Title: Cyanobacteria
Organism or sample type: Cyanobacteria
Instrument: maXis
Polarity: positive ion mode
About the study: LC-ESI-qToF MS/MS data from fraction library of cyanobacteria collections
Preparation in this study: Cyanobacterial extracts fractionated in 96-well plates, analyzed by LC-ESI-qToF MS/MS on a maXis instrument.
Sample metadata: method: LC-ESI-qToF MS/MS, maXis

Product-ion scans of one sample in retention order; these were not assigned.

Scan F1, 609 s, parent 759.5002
* 145.059 -> 13
* 174.119 -> 12
* 246.159 -> 12
* 264.119 -> 14
* 273.263 -> 12
* 285.247 -> 22
* 373.238 -> 12
* 373.800 -> 12
* 448.357 -> 16
* 469.278 -> 43
* 470.284 -> 20
* 472.276 -> 13
* 522.584 -> 12
* 529.336 -> 13
* 535.282 -> 28
* 548.328 -> 17
* 681.809 -> 12
* 690.509 -> 12
* 755.495 -> 14
* 757.468 -> 22
* 757.530 -> 22
* 759.502 -> 100

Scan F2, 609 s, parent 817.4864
* 119.088 -> 7
* 226.954 -> 6
* 243.081 -> 8
* 314.276 -> 5
* 392.241 -> 5
* 418.205 -> 5
* 432.274 -> 5
* 465.330 -> 5
* 497.314 -> 5
* 515.258 -> 15
* 516.263 -> 10
* 517.265 -> 7
* 543.291 -> 24
* 544.294 -> 6
* 544.362 -> 6
* 589.495 -> 7
* 624.336 -> 5
* 813.535 -> 5
* 814.554 -> 5
* 815.529 -> 24
* 815.631 -> 8
* 817.485 -> 100

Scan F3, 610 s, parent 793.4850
* 161.134 -> 4
* 307.222 -> 4
* 313.275 -> 8
* 314.276 -> 7
* 315.191 -> 5
* 317.219 -> 5
* 491.262 -> 26
* 492.263 -> 5
* 495.294 -> 7
* 496.297 -> 8
* 497.303 -> 19
* 498.309 -> 6
* 517.276 -> 15
* 518.282 -> 7
* 519.286 -> 5
* 535.282 -> 10
* 543.291 -> 8
* 761.478 -> 6
* 789.507 -> 22
* 790.513 -> 25
* 791.526 -> 72
* 793.485 -> 100

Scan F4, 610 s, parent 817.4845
* 281.156 -> 11
* 311.256 -> 13
* 317.207 -> 11
* 362.921 -> 10
* 408.341 -> 12
* 494.557 -> 12
* 497.309 -> 11
* 498.310 -> 23
* 515.260 -> 25
* 543.298 -> 34
* 544.295 -> 19
* 547.453 -> 10
* 564.502 -> 10
* 591.347 -> 10
* 655.432 -> 12
* 769.957 -> 10
* 813.545 -> 19
* 814.515 -> 16
* 814.556 -> 11
* 815.528 -> 79
* 815.638 -> 24
* 817.481 -> 100

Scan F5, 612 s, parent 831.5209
* 314.301 -> 13
* 315.107 -> 15
* 316.109 -> 13
* 358.201 -> 10
* 362.921 -> 11
* 471.219 -> 12
* 485.243 -> 11
* 497.313 -> 24
* 498.309 -> 13
* 573.266 -> 14
* 663.410 -> 44
* 664.411 -> 14
* 703.436 -> 14
* 704.443 -> 14
* 721.456 -> 12
* 747.460 -> 14
* 785.474 -> 44
* 786.479 -> 14
* 813.522 -> 14
* 827.580 -> 10
* 828.570 -> 15
* 831.520 -> 100

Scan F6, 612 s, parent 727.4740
* 107.089 -> 11
* 109.094 -> 9
* 171.117 -> 11
* 206.194 -> 10
* 213.063 -> 10
* 252.876 -> 9
* 261.225 -> 11
* 285.247 -> 9
* 286.237 -> 14
* 309.202 -> 9
* 313.267 -> 18
* 341.252 -> 9
* 345.182 -> 10
* 520.336 -> 20
* 545.454 -> 14
* 563.462 -> 16
* 603.361 -> 21
* 685.435 -> 10
* 686.435 -> 11
* 709.468 -> 10
* 725.492 -> 38
* 727.477 -> 100

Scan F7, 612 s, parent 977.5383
* 226.956 -> 17
* 258.076 -> 8
* 361.054 -> 8
* 466.533 -> 11
* 467.528 -> 11
* 468.547 -> 7
* 508.570 -> 15
* 537.099 -> 9
* 564.733 -> 8
* 585.346 -> 8
* 807.521 -> 8
* 836.533 -> 10
* 844.473 -> 13
* 888.634 -> 9
* 909.547 -> 100
* 910.558 -> 49
* 911.561 -> 12
* 932.546 -> 8
* 973.607 -> 14
* 973.710 -> 11
* 974.619 -> 15
* 975.788 -> 9

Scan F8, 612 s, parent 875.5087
* 171.120 -> 8
* 211.119 -> 8
* 281.064 -> 8
* 299.068 -> 20
* 301.213 -> 8
* 313.272 -> 9
* 355.182 -> 9
* 356.183 -> 8
* 551.281 -> 15
* 573.260 -> 19
* 651.449 -> 8
* 681.409 -> 17
* 761.493 -> 8
* 807.520 -> 100
* 808.528 -> 51
* 809.528 -> 24
* 829.500 -> 13
* 829.592 -> 11
* 830.509 -> 19
* 831.525 -> 11
* 873.495 -> 9
* 873.618 -> 9

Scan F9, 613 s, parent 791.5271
* 117.068 -> 2
* 203.045 -> 2
* 239.233 -> 2
* 313.271 -> 9
* 314.275 -> 3
* 317.207 -> 4
* 333.234 -> 2
* 491.261 -> 4
* 495.301 -> 5
* 497.308 -> 8
* 498.308 -> 3
* 499.313 -> 2
* 517.274 -> 3
* 535.285 -> 4
* 536.289 -> 2
* 590.515 -> 2
* 629.476 -> 2
* 721.444 -> 2
* 788.512 -> 2
* 788.539 -> 3
* 789.510 -> 11
* 791.527 -> 100

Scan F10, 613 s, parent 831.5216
* 313.269 -> 13
* 315.103 -> 9
* 357.205 -> 20
* 497.306 -> 36
* 498.310 -> 10
* 499.317 -> 10
* 537.285 -> 11
* 569.322 -> 10
* 584.345 -> 11
* 663.403 -> 14
* 664.408 -> 14
* 703.432 -> 9
* 704.437 -> 10
* 721.457 -> 11
* 745.447 -> 41
* 746.448 -> 22
* 764.491 -> 11
* 785.483 -> 12
* 813.509 -> 13
* 829.500 -> 17
* 829.579 -> 11
* 831.521 -> 100

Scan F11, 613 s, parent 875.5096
* 121.103 -> 12
* 230.990 -> 11
* 245.046 -> 13
* 267.194 -> 12
* 273.181 -> 11
* 281.058 -> 11
* 294.937 -> 15
* 299.070 -> 17
* 356.241 -> 11
* 392.136 -> 12
* 413.258 -> 12
* 551.281 -> 13
* 611.418 -> 14
* 651.471 -> 15
* 769.306 -> 12
* 807.521 -> 100
* 808.526 -> 31
* 829.500 -> 20
* 830.512 -> 14
* 835.545 -> 12
* 838.497 -> 12
* 872.704 -> 13

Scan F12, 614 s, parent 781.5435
* 137.142 -> 12
* 285.239 -> 12
* 285.245 -> 12
* 301.094 -> 16
* 313.272 -> 14
* 367.253 -> 12
* 483.293 -> 14
* 484.292 -> 14
* 532.338 -> 57
* 533.344 -> 31
* 570.360 -> 55
* 571.356 -> 42
* 572.355 -> 11
* 578.782 -> 11
* 605.475 -> 13
* 737.458 -> 10
* 743.530 -> 16
* 765.498 -> 10
* 777.562 -> 25
* 778.571 -> 17
* 779.517 -> 64
* 781.536 -> 100

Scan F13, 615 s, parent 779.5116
* 142.945 -> 11
* 265.197 -> 9
* 275.204 -> 9
* 301.087 -> 20
* 394.299 -> 13
* 439.333 -> 12
* 464.210 -> 12
* 469.282 -> 12
* 471.265 -> 9
* 532.338 -> 66
* 533.338 -> 18
* 541.298 -> 11
* 570.346 -> 18
* 571.375 -> 15
* 615.505 -> 16
* 662.374 -> 10
* 681.394 -> 9
* 743.534 -> 13
* 744.528 -> 12
* 777.483 -> 16
* 777.569 -> 27
* 779.510 -> 100

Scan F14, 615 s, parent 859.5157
* 226.948 -> 10
* 301.215 -> 11
* 434.194 -> 55
* 435.217 -> 11
* 467.537 -> 12
* 475.321 -> 12
* 497.304 -> 29
* 542.833 -> 10
* 545.304 -> 11
* 645.384 -> 65
* 646.394 -> 13
* 647.386 -> 12
* 716.589 -> 10
* 731.466 -> 11
* 774.509 -> 13
* 785.515 -> 10
* 791.525 -> 92
* 792.530 -> 100
* 793.532 -> 12
* 794.528 -> 14
* 814.521 -> 15
* 857.512 -> 11

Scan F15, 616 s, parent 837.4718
* 226.952 -> 12
* 264.170 -> 7
* 277.215 -> 5
* 362.927 -> 6
* 392.242 -> 6
* 413.266 -> 10
* 451.380 -> 13
* 491.259 -> 13
* 519.290 -> 16
* 634.876 -> 6
* 663.386 -> 5
* 707.394 -> 7
* 769.482 -> 100
* 770.487 -> 58
* 771.491 -> 15
* 791.466 -> 17
* 792.472 -> 8
* 793.466 -> 7
* 833.536 -> 21
* 834.550 -> 7
* 835.547 -> 14
* 837.471 -> 7

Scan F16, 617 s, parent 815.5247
* 158.969 -> 6
* 173.130 -> 5
* 181.044 -> 6
* 226.950 -> 5
* 257.226 -> 6
* 262.062 -> 7
* 307.231 -> 5
* 313.282 -> 7
* 345.238 -> 5
* 390.277 -> 9
* 424.308 -> 5
* 475.344 -> 7
* 495.297 -> 10
* 497.307 -> 15
* 498.299 -> 9
* 535.204 -> 7
* 535.281 -> 7
* 543.307 -> 6
* 607.387 -> 5
* 812.552 -> 10
* 813.533 -> 8
* 815.522 -> 100

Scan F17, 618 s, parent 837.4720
* 226.947 -> 24
* 313.263 -> 7
* 314.294 -> 8
* 315.116 -> 7
* 330.087 -> 8
* 355.281 -> 9
* 363.205 -> 9
* 451.375 -> 8
* 473.276 -> 8
* 491.260 -> 19
* 566.902 -> 12
* 581.291 -> 8
* 654.508 -> 7
* 707.421 -> 14
* 760.103 -> 8
* 769.483 -> 100
* 770.489 -> 56
* 771.489 -> 14
* 791.522 -> 12
* 833.533 -> 18
* 834.545 -> 22
* 835.531 -> 9

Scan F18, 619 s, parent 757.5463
* 156.146 -> 6
* 162.096 -> 7
* 164.121 -> 6
* 164.921 -> 6
* 216.142 -> 7
* 229.082 -> 6
* 259.023 -> 8
* 280.269 -> 8
* 285.310 -> 6
* 359.267 -> 7
* 419.867 -> 8
* 497.328 -> 7
* 528.333 -> 7
* 533.258 -> 10
* 546.355 -> 81
* 547.355 -> 30
* 548.350 -> 16
* 691.484 -> 6
* 694.475 -> 6
* 741.485 -> 9
* 755.568 -> 8
* 757.548 -> 100

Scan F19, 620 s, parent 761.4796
* 123.087 -> 2
* 181.046 -> 3
* 187.153 -> 2
* 226.952 -> 2
* 268.895 -> 2
* 285.236 -> 4
* 314.280 -> 2
* 391.246 -> 2
* 469.278 -> 2
* 477.244 -> 4
* 533.272 -> 10
* 534.271 -> 6
* 546.354 -> 12
* 547.357 -> 11
* 548.356 -> 7
* 585.452 -> 2
* 749.691 -> 2
* 757.546 -> 16
* 758.548 -> 15
* 759.504 -> 11
* 759.620 -> 2
* 761.481 -> 100

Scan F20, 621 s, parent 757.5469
* 119.089 -> 4
* 163.118 -> 4
* 171.108 -> 3
* 285.242 -> 6
* 315.180 -> 3
* 369.989 -> 3
* 444.266 -> 4
* 467.256 -> 9
* 489.348 -> 3
* 529.356 -> 4
* 533.271 -> 19
* 534.270 -> 5
* 546.353 -> 68
* 547.359 -> 30
* 548.340 -> 5
* 559.432 -> 3
* 690.432 -> 4
* 690.521 -> 5
* 720.969 -> 3
* 738.805 -> 3
* 755.583 -> 4
* 757.547 -> 100

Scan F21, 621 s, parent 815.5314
* 119.086 -> 7
* 129.053 -> 6
* 133.102 -> 6
* 147.070 -> 8
* 243.082 -> 12
* 320.185 -> 8
* 322.233 -> 7
* 331.205 -> 7
* 392.242 -> 11
* 404.893 -> 6
* 495.394 -> 6
* 497.308 -> 21
* 498.310 -> 8
* 517.281 -> 16
* 518.265 -> 8
* 542.931 -> 8
* 543.293 -> 7
* 544.388 -> 7
* 559.294 -> 13
* 744.515 -> 8
* 813.510 -> 34
* 815.527 -> 100

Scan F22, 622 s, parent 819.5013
* 97.064 -> 4
* 115.037 -> 4
* 294.937 -> 4
* 327.315 -> 4
* 464.347 -> 4
* 497.302 -> 5
* 517.275 -> 37
* 518.275 -> 13
* 524.315 -> 5
* 543.294 -> 13
* 544.292 -> 4
* 560.296 -> 6
* 597.373 -> 4
* 681.461 -> 4
* 762.475 -> 4
* 787.494 -> 5
* 815.529 -> 28
* 815.685 -> 5
* 816.532 -> 27
* 816.700 -> 5
* 817.533 -> 16
* 819.499 -> 100

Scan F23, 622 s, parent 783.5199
* 95.047 -> 10
* 211.205 -> 10
* 212.205 -> 11
* 264.157 -> 16
* 278.250 -> 17
* 285.239 -> 14
* 425.177 -> 12
* 444.123 -> 11
* 466.539 -> 10
* 469.277 -> 11
* 497.300 -> 15
* 540.286 -> 11
* 567.309 -> 10
* 583.335 -> 18
* 653.386 -> 63
* 654.397 -> 16
* 681.415 -> 23
* 779.521 -> 10
* 780.525 -> 18
* 781.499 -> 17
* 781.602 -> 16
* 783.525 -> 100

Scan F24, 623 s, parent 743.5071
* 226.952 -> 1
* 285.240 -> 1
* 351.242 -> 1
* 477.289 -> 1
* 498.354 -> 1
* 532.336 -> 3
* 533.341 -> 2
* 534.345 -> 1
* 561.445 -> 1
* 562.453 -> 1
* 581.469 -> 1
* 631.373 -> 1
* 632.389 -> 1
* 691.939 -> 1
* 739.479 -> 1
* 739.553 -> 1
* 740.453 -> 1
* 740.547 -> 1
* 740.589 -> 1
* 741.487 -> 5
* 741.872 -> 1
* 743.508 -> 100

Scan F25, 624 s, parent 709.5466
* 149.031 -> 11
* 157.127 -> 10
* 189.156 -> 10
* 207.115 -> 12
* 226.947 -> 14
* 234.186 -> 10
* 262.246 -> 11
* 477.789 -> 10
* 496.338 -> 13
* 498.354 -> 100
* 498.829 -> 10
* 499.360 -> 31
* 628.522 -> 10
* 631.490 -> 10
* 635.412 -> 10
* 705.470 -> 10
* 706.462 -> 18
* 706.982 -> 11
* 707.418 -> 13
* 707.483 -> 16
* 707.534 -> 11
* 709.547 -> 97

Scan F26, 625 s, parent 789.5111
* 121.105 -> 5
* 127.040 -> 5
* 135.126 -> 6
* 190.123 -> 5
* 257.251 -> 5
* 313.271 -> 19
* 315.192 -> 12
* 333.204 -> 5
* 497.305 -> 17
* 498.311 -> 12
* 517.274 -> 6
* 533.268 -> 9
* 563.320 -> 5
* 611.493 -> 5
* 629.431 -> 5
* 719.476 -> 13
* 720.476 -> 8
* 785.515 -> 5
* 785.560 -> 10
* 786.524 -> 6
* 787.504 -> 7
* 789.512 -> 100

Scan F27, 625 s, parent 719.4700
* 135.119 -> 7
* 183.174 -> 8
* 240.166 -> 5
* 243.090 -> 5
* 275.207 -> 5
* 349.232 -> 5
* 441.244 -> 31
* 441.300 -> 5
* 442.255 -> 11
* 459.279 -> 5
* 508.333 -> 8
* 510.400 -> 5
* 519.291 -> 13
* 522.347 -> 6
* 543.385 -> 5
* 559.431 -> 5
* 585.413 -> 5
* 701.484 -> 7
* 716.561 -> 7
* 717.476 -> 5
* 717.774 -> 6
* 719.468 -> 100

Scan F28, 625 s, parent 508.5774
* 129.126 -> 5
* 189.085 -> 4
* 209.102 -> 4
* 240.265 -> 5
* 242.281 -> 4
* 245.173 -> 5
* 252.881 -> 4
* 256.262 -> 7
* 256.298 -> 4
* 269.878 -> 4
* 284.294 -> 10
* 285.300 -> 7
* 308.895 -> 4
* 340.359 -> 4
* 354.380 -> 5
* 430.922 -> 5
* 434.030 -> 5
* 449.385 -> 6
* 474.784 -> 4
* 484.285 -> 4
* 506.349 -> 5
* 508.578 -> 100

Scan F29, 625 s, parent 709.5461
* 156.138 -> 7
* 164.109 -> 7
* 191.107 -> 8
* 270.280 -> 7
* 313.208 -> 8
* 340.252 -> 8
* 361.255 -> 9
* 372.162 -> 8
* 415.223 -> 7
* 498.353 -> 98
* 499.359 -> 38
* 500.358 -> 12
* 522.458 -> 7
* 572.450 -> 8
* 581.466 -> 7
* 600.422 -> 7
* 691.538 -> 8
* 705.458 -> 9
* 705.497 -> 12
* 706.471 -> 8
* 707.515 -> 8
* 709.547 -> 100

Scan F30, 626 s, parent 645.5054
* 151.148 -> 10
* 245.158 -> 11
* 250.150 -> 10
* 280.257 -> 10
* 335.198 -> 10
* 337.252 -> 10
* 345.841 -> 10
* 355.753 -> 12
* 360.253 -> 13
* 362.919 -> 11
* 378.908 -> 10
* 414.246 -> 10
* 434.323 -> 100
* 435.323 -> 64
* 436.331 -> 14
* 445.885 -> 10
* 545.689 -> 11
* 569.385 -> 11
* 578.494 -> 13
* 611.327 -> 10
* 642.427 -> 16
* 642.464 -> 17

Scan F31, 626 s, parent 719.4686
* 96.090 -> 4
* 97.035 -> 4
* 183.069 -> 4
* 227.143 -> 3
* 257.212 -> 5
* 264.152 -> 6
* 336.255 -> 5
* 441.244 -> 15
* 442.248 -> 4
* 467.556 -> 4
* 508.342 -> 4
* 510.345 -> 5
* 519.288 -> 5
* 520.296 -> 3
* 617.445 -> 4
* 618.434 -> 5
* 650.928 -> 3
* 716.429 -> 3
* 717.430 -> 3
* 717.465 -> 3
* 717.536 -> 4
* 719.470 -> 100

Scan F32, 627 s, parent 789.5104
* 146.106 -> 5
* 268.934 -> 5
* 299.253 -> 5
* 312.282 -> 6
* 313.271 -> 16
* 315.188 -> 8
* 316.103 -> 5
* 469.273 -> 6
* 497.305 -> 28
* 498.316 -> 5
* 517.307 -> 5
* 519.295 -> 7
* 520.288 -> 5
* 533.269 -> 11
* 535.287 -> 5
* 651.868 -> 6
* 719.467 -> 20
* 720.463 -> 8
* 775.529 -> 5
* 787.468 -> 7
* 787.546 -> 6
* 789.509 -> 100

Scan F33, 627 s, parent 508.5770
* 244.859 -> 4
* 256.264 -> 5
* 256.304 -> 4
* 257.266 -> 8
* 266.280 -> 3
* 270.311 -> 3
* 284.293 -> 7
* 306.891 -> 6
* 316.804 -> 3
* 326.740 -> 4
* 364.173 -> 4
* 405.226 -> 4
* 407.240 -> 4
* 410.481 -> 3
* 452.488 -> 4
* 469.327 -> 5
* 474.810 -> 4
* 505.318 -> 3
* 505.349 -> 5
* 506.412 -> 3
* 506.571 -> 7
* 508.578 -> 100

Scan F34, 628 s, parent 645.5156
* 115.964 -> 4
* 155.090 -> 3
* 158.963 -> 5
* 212.219 -> 3
* 234.179 -> 4
* 236.942 -> 3
* 238.080 -> 4
* 285.239 -> 3
* 374.685 -> 4
* 401.253 -> 4
* 434.323 -> 65
* 435.159 -> 4
* 435.329 -> 23
* 436.106 -> 4
* 536.158 -> 4
* 592.887 -> 4
* 642.495 -> 6
* 642.930 -> 4
* 643.423 -> 4
* 643.510 -> 6
* 643.758 -> 3
* 645.516 -> 100

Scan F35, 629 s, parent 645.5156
* 135.036 -> 4
* 158.964 -> 4
* 164.918 -> 6
* 178.083 -> 4
* 181.052 -> 4
* 234.150 -> 4
* 234.188 -> 4
* 250.100 -> 4
* 383.161 -> 5
* 432.299 -> 4
* 434.324 -> 55
* 435.330 -> 25
* 436.335 -> 6
* 440.260 -> 4
* 444.870 -> 4
* 609.616 -> 4
* 612.933 -> 4
* 630.335 -> 4
* 642.490 -> 4
* 643.429 -> 4
* 643.502 -> 8
* 645.514 -> 100

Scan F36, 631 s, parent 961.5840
* 224.173 -> 12
* 225.165 -> 8
* 226.953 -> 13
* 227.957 -> 9
* 338.273 -> 8
* 345.026 -> 8
* 463.237 -> 8
* 489.767 -> 8
* 491.464 -> 8
* 514.365 -> 8
* 519.292 -> 12
* 648.286 -> 8
* 682.352 -> 9
* 683.357 -> 13
* 789.495 -> 9
* 795.503 -> 16
* 796.508 -> 13
* 918.476 -> 8
* 929.000 -> 8
* 957.696 -> 8
* 959.675 -> 10
* 961.581 -> 100

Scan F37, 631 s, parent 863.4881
* 259.071 -> 10
* 260.081 -> 7
* 307.123 -> 8
* 323.194 -> 8
* 517.277 -> 16
* 518.284 -> 12
* 519.287 -> 16
* 785.519 -> 12
* 791.538 -> 9
* 793.529 -> 9
* 794.499 -> 9
* 795.499 -> 100
* 795.592 -> 8
* 796.500 -> 51
* 796.759 -> 7
* 797.512 -> 21
* 817.476 -> 8
* 818.492 -> 12
* 859.550 -> 9
* 860.553 -> 17
* 861.549 -> 8
* 863.485 -> 11

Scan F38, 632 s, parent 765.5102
* 203.059 -> 21
* 211.156 -> 20
* 226.952 -> 24
* 311.256 -> 20
* 367.241 -> 18
* 419.320 -> 23
* 469.276 -> 24
* 489.244 -> 64
* 490.255 -> 31
* 491.259 -> 20
* 521.306 -> 35
* 564.391 -> 19
* 649.477 -> 19
* 703.515 -> 60
* 721.519 -> 19
* 761.498 -> 24
* 761.552 -> 52
* 762.491 -> 22
* 762.557 -> 32
* 763.495 -> 52
* 763.552 -> 57
* 765.513 -> 100

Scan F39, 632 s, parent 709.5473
* 105.068 -> 1
* 142.121 -> 3
* 226.947 -> 3
* 234.144 -> 2
* 277.229 -> 2
* 370.307 -> 2
* 467.532 -> 3
* 469.331 -> 1
* 476.334 -> 2
* 480.372 -> 2
* 496.341 -> 18
* 497.345 -> 13
* 498.354 -> 90
* 499.358 -> 35
* 500.359 -> 6
* 573.308 -> 2
* 666.442 -> 2
* 689.549 -> 1
* 706.478 -> 2
* 707.530 -> 39
* 707.613 -> 2
* 709.548 -> 100

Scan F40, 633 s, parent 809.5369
* 301.087 -> 13
* 315.104 -> 16
* 385.182 -> 15
* 497.303 -> 28
* 498.314 -> 14
* 499.312 -> 10
* 547.386 -> 13
* 569.326 -> 27
* 640.414 -> 12
* 679.407 -> 10
* 697.441 -> 12
* 721.444 -> 35
* 722.443 -> 14
* 723.248 -> 12
* 743.508 -> 21
* 745.474 -> 12
* 747.507 -> 11
* 791.531 -> 12
* 792.536 -> 11
* 806.509 -> 11
* 807.512 -> 39
* 809.537 -> 100

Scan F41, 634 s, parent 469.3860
* 116.052 -> 1
* 172.115 -> 1
* 466.534 -> 11
* 467.280 -> 1
* 467.536 -> 9
* 467.776 -> 1
* 469.387 -> 100

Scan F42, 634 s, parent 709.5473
* 126.104 -> 2
* 156.099 -> 1
* 234.155 -> 2
* 234.180 -> 3
* 235.190 -> 1
* 253.163 -> 1
* 259.174 -> 1
* 333.128 -> 1
* 389.201 -> 2
* 427.117 -> 1
* 480.344 -> 3
* 496.340 -> 41
* 497.342 -> 22
* 498.353 -> 73
* 499.358 -> 25
* 500.360 -> 8
* 691.512 -> 2
* 692.544 -> 2
* 706.454 -> 2
* 706.504 -> 2
* 707.532 -> 67
* 709.549 -> 100

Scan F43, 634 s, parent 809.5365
* 226.953 -> 6
* 243.087 -> 6
* 335.218 -> 6
* 385.189 -> 7
* 429.173 -> 6
* 457.211 -> 6
* 497.303 -> 21
* 498.307 -> 7
* 569.327 -> 25
* 583.338 -> 9
* 596.366 -> 7
* 611.374 -> 9
* 625.382 -> 6
* 626.417 -> 7
* 646.468 -> 6
* 680.444 -> 6
* 712.430 -> 6
* 721.449 -> 30
* 745.482 -> 6
* 792.530 -> 9
* 807.515 -> 15
* 809.537 -> 100

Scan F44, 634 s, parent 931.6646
* 155.073 -> 4
* 191.017 -> 4
* 226.952 -> 10
* 230.174 -> 3
* 232.903 -> 4
* 313.268 -> 4
* 379.083 -> 3
* 397.304 -> 4
* 423.239 -> 4
* 474.299 -> 4
* 485.271 -> 4
* 659.362 -> 6
* 741.580 -> 5
* 774.526 -> 6
* 795.492 -> 12
* 796.500 -> 5
* 798.803 -> 4
* 867.567 -> 4
* 889.512 -> 4
* 927.601 -> 4
* 929.635 -> 5
* 931.665 -> 100

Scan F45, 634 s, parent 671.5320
* 109.105 -> 6
* 122.098 -> 5
* 170.046 -> 6
* 234.186 -> 6
* 260.130 -> 8
* 303.201 -> 7
* 313.276 -> 8
* 322.276 -> 6
* 383.274 -> 6
* 409.243 -> 6
* 420.247 -> 6
* 460.337 -> 66
* 461.345 -> 19
* 507.406 -> 11
* 510.472 -> 7
* 549.840 -> 7
* 567.343 -> 6
* 570.390 -> 6
* 572.460 -> 6
* 634.415 -> 6
* 669.455 -> 6
* 671.530 -> 100

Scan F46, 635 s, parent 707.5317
* 132.875 -> 1
* 144.099 -> 1
* 369.296 -> 1
* 427.108 -> 1
* 466.540 -> 1
* 477.403 -> 1
* 479.329 -> 1
* 480.344 -> 1
* 496.339 -> 31
* 497.342 -> 10
* 498.353 -> 22
* 499.359 -> 7
* 500.354 -> 1
* 630.470 -> 1
* 703.508 -> 1
* 704.522 -> 1
* 705.427 -> 1
* 705.471 -> 2
* 705.522 -> 1
* 705.559 -> 1
* 705.708 -> 1
* 707.533 -> 100

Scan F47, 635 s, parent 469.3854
* 116.049 -> 2
* 172.119 -> 2
* 192.058 -> 5
* 214.250 -> 2
* 242.293 -> 2
* 243.289 -> 2
* 289.128 -> 2
* 291.193 -> 2
* 318.720 -> 2
* 360.767 -> 2
* 394.172 -> 2
* 397.146 -> 2
* 427.295 -> 2
* 448.757 -> 2
* 451.409 -> 2
* 452.090 -> 2
* 466.421 -> 2
* 466.534 -> 41
* 467.278 -> 2
* 467.536 -> 40
* 467.813 -> 3
* 469.386 -> 100

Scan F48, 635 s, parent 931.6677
* 189.159 -> 4
* 217.156 -> 4
* 232.077 -> 4
* 264.080 -> 4
* 276.977 -> 4
* 313.270 -> 7
* 333.262 -> 5
* 347.093 -> 5
* 384.828 -> 5
* 405.142 -> 6
* 497.301 -> 6
* 589.474 -> 7
* 594.293 -> 4
* 659.360 -> 25
* 679.330 -> 20
* 785.504 -> 6
* 795.502 -> 8
* 796.491 -> 4
* 928.503 -> 4
* 928.727 -> 7
* 929.679 -> 6
* 931.665 -> 100

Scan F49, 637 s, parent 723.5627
* 149.121 -> 6
* 226.976 -> 6
* 260.245 -> 7
* 285.256 -> 6
* 494.353 -> 6
* 494.381 -> 6
* 510.344 -> 11
* 512.372 -> 63
* 513.310 -> 6
* 513.372 -> 25
* 585.414 -> 6
* 599.433 -> 7
* 609.823 -> 7
* 626.479 -> 7
* 668.545 -> 8
* 685.422 -> 10
* 686.444 -> 13
* 688.948 -> 7
* 719.483 -> 12
* 720.469 -> 11
* 721.512 -> 27
* 723.562 -> 100

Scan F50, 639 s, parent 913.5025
* 103.040 -> 5
* 280.206 -> 4
* 307.314 -> 4
* 371.215 -> 5
* 490.529 -> 4
* 495.556 -> 7
* 499.923 -> 4
* 543.292 -> 25
* 544.293 -> 5
* 583.245 -> 5
* 711.302 -> 5
* 845.518 -> 100
* 846.519 -> 49
* 847.523 -> 23
* 848.529 -> 4
* 866.489 -> 5
* 867.497 -> 5
* 868.501 -> 4
* 891.549 -> 4
* 910.528 -> 5
* 910.576 -> 5
* 911.659 -> 4

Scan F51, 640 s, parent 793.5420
* 97.101 -> 2
* 239.236 -> 2
* 313.272 -> 6
* 315.275 -> 2
* 319.216 -> 3
* 320.859 -> 2
* 469.271 -> 2
* 475.321 -> 2
* 497.307 -> 20
* 498.310 -> 5
* 499.309 -> 2
* 517.278 -> 2
* 519.292 -> 3
* 520.304 -> 2
* 537.302 -> 11
* 538.306 -> 3
* 631.493 -> 4
* 632.492 -> 2
* 789.537 -> 2
* 790.508 -> 2
* 791.522 -> 3
* 793.541 -> 100

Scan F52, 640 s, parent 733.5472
* 114.100 -> 3
* 147.123 -> 2
* 226.951 -> 2
* 253.155 -> 4
* 307.183 -> 3
* 337.081 -> 3
* 356.049 -> 3
* 474.385 -> 3
* 494.560 -> 5
* 520.365 -> 4
* 522.354 -> 72
* 523.358 -> 24
* 524.365 -> 3
* 573.441 -> 2
* 588.490 -> 3
* 627.440 -> 3
* 683.482 -> 6
* 684.485 -> 2
* 729.492 -> 3
* 730.502 -> 4
* 731.530 -> 5
* 733.546 -> 100

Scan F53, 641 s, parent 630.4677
* 158.122 -> 10
* 158.964 -> 16
* 159.117 -> 8
* 171.060 -> 12
* 197.234 -> 9
* 210.087 -> 11
* 226.951 -> 18
* 234.184 -> 21
* 235.182 -> 16
* 239.097 -> 9
* 247.213 -> 10
* 362.931 -> 12
* 430.914 -> 12
* 439.263 -> 9
* 560.497 -> 13
* 561.333 -> 12
* 561.492 -> 20
* 567.488 -> 9
* 627.432 -> 9
* 628.548 -> 10
* 628.613 -> 9
* 630.470 -> 100

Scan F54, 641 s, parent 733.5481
* 226.949 -> 1
* 234.176 -> 1
* 286.140 -> 1
* 362.929 -> 1
* 430.912 -> 2
* 494.565 -> 2
* 504.345 -> 1
* 522.354 -> 33
* 523.359 -> 13
* 524.359 -> 4
* 524.596 -> 1
* 525.374 -> 1
* 536.315 -> 1
* 701.506 -> 2
* 712.806 -> 1
* 715.552 -> 1
* 730.496 -> 2
* 731.489 -> 2
* 731.530 -> 1
* 731.623 -> 1
* 731.719 -> 1
* 733.548 -> 100

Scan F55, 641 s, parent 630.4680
* 157.100 -> 6
* 158.964 -> 6
* 217.150 -> 7
* 226.951 -> 25
* 231.941 -> 7
* 234.182 -> 32
* 356.906 -> 6
* 357.203 -> 6
* 362.933 -> 11
* 373.188 -> 7
* 395.268 -> 6
* 430.910 -> 14
* 493.284 -> 6
* 499.403 -> 6
* 507.333 -> 7
* 560.492 -> 14
* 561.500 -> 12
* 562.314 -> 6
* 605.383 -> 6
* 628.434 -> 6
* 628.669 -> 6
* 630.469 -> 100

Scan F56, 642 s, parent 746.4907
* 204.059 -> 6
* 212.207 -> 7
* 287.135 -> 6
* 336.934 -> 6
* 403.205 -> 6
* 467.253 -> 11
* 489.238 -> 6
* 491.266 -> 18
* 494.555 -> 10
* 498.356 -> 8
* 516.750 -> 6
* 532.342 -> 11
* 533.344 -> 6
* 608.796 -> 6
* 627.525 -> 6
* 676.415 -> 6
* 681.446 -> 6
* 682.458 -> 11
* 742.496 -> 42
* 743.504 -> 100
* 744.514 -> 64
* 746.495 -> 26

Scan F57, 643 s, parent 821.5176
* 226.952 -> 12
* 262.234 -> 6
* 317.194 -> 5
* 351.046 -> 5
* 361.276 -> 5
* 362.934 -> 7
* 429.143 -> 5
* 511.376 -> 5
* 517.274 -> 17
* 518.274 -> 6
* 545.307 -> 16
* 546.313 -> 5
* 595.380 -> 5
* 738.929 -> 5
* 753.513 -> 5
* 765.430 -> 5
* 778.386 -> 6
* 787.000 -> 5
* 817.549 -> 7
* 818.566 -> 6
* 819.538 -> 7
* 821.519 -> 100

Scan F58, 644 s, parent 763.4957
* 226.952 -> 4
* 351.199 -> 2
* 356.339 -> 2
* 401.214 -> 2
* 421.255 -> 2
* 479.249 -> 3
* 484.837 -> 2
* 495.279 -> 2
* 522.594 -> 5
* 523.597 -> 4
* 535.287 -> 5
* 608.840 -> 2
* 625.050 -> 2
* 681.716 -> 2
* 759.462 -> 3
* 760.464 -> 3
* 760.517 -> 4
* 760.625 -> 3
* 760.845 -> 2
* 761.483 -> 5
* 761.535 -> 5
* 763.495 -> 100

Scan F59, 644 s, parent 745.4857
* 149.000 -> 8
* 196.092 -> 7
* 226.948 -> 15
* 241.071 -> 7
* 286.248 -> 8
* 313.282 -> 7
* 360.249 -> 10
* 452.255 -> 7
* 467.258 -> 10
* 491.261 -> 11
* 493.266 -> 11
* 494.582 -> 8
* 498.380 -> 7
* 517.267 -> 7
* 532.339 -> 12
* 533.339 -> 12
* 538.357 -> 9
* 724.477 -> 7
* 741.488 -> 22
* 742.493 -> 24
* 743.504 -> 86
* 745.490 -> 100

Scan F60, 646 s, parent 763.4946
* 158.967 -> 7
* 186.119 -> 7
* 200.955 -> 8
* 226.958 -> 8
* 278.227 -> 8
* 304.245 -> 8
* 340.289 -> 8
* 405.182 -> 7
* 426.246 -> 7
* 522.590 -> 10
* 523.602 -> 9
* 549.326 -> 8
* 550.339 -> 7
* 617.465 -> 7
* 650.410 -> 7
* 699.531 -> 9
* 701.596 -> 9
* 760.523 -> 16
* 761.465 -> 34
* 761.540 -> 15
* 761.556 -> 21
* 763.496 -> 100
